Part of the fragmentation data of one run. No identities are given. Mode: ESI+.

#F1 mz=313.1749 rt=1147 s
abundant [>30%] | 109.145; 117.147; 123.161; 139.054; 153.058; 165.132; 239.133; 257.201; 295.147
less abundant [5-30%] | 137.053; 146.115; 227.178; 237.239; 238.929; 244.053; 275.925; 283.897; 285.741; 289.861; 291.021; 294.169; 294.833; 296.178; 296.270; 298.147; 298.708; 300.022

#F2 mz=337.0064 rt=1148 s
abundant [>30%] | 143.012; 189.029; 205.077; 231.106; 267.054
less abundant [5-30%] | 115.120; 144.050; 190.026; 203.061; 206.058; 221.031; 232.035; 249.063; 250.147; 267.999; 313.887
low abundance [<5%] | 117.147; 179.178; 216.772; 222.053; 251.116; 262.831; 273.147; 290.871; 291.779; 293.809; 295.741; 303.341; 317.116; 319.053; 321.210; 334.960

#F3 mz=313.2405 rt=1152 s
abundant [>30%] | 123.085; 138.178; 149.022; 179.147; 238.960; 253.866; 257.180; 288.303
less abundant [5-30%] | 115.156; 123.162; 124.083; 136.116; 151.049; 151.182; 159.084; 187.130; 199.210; 221.100; 229.209; 238.052; 254.928; 271.897; 276.958; 285.210; 290.866; 291.187; 297.772; 311.053

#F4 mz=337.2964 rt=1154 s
abundant [>30%] | 188.982; 205.079; 267.065
less abundant [5-30%] | 143.052; 143.981; 189.956; 206.086; 221.116; 231.047; 249.030; 268.019
low abundance [<5%] | 115.001; 144.161; 193.119; 203.110; 204.000; 219.017; 232.051; 249.194; 250.046; 252.022; 254.772; 263.084; 266.084; 269.022; 273.273; 289.956; 291.064; 293.924; 303.053; 309.147; 315.366; 319.182; 320.137; 324.242; 326.772

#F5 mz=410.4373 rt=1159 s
abundant [>30%] | 190.041; 283.136; 289.058
less abundant [5-30%] | 134.090; 162.067; 163.138; 190.943; 211.111; 225.057; 284.145; 318.689; 365.826; 391.258
low abundance [<5%] | 143.115; 149.146; 164.117; 177.145; 235.178; 245.148; 257.054; 260.178; 269.151; 288.022; 290.086; 293.162; 356.334; 367.098; 381.928; 382.994; 387.992; 390.772; 392.662; 397.277; 399.865

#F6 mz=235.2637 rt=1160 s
abundant [>30%] | 189.924; 191.038; 203.925; 207.098; 216.970
less abundant [5-30%] | 135.974; 151.022; 157.875; 165.116; 171.084; 173.116; 175.928; 178.178; 188.770; 192.959; 193.896; 194.158; 205.895; 209.122; 211.927; 213.844; 215.771; 217.935; 220.170
low abundance [<5%] | 163.084; 174.865

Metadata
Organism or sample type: Fungi
Mass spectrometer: amaZon X
Preparation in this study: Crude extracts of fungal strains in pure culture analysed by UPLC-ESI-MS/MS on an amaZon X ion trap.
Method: UPLC-ESI-MS/MS, amaZon X
Material: crude extract of pure fungal culture
Setting: root endosphere isolate
Data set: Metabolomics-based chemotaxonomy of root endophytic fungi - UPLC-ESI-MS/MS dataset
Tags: Endophytes, Fungi
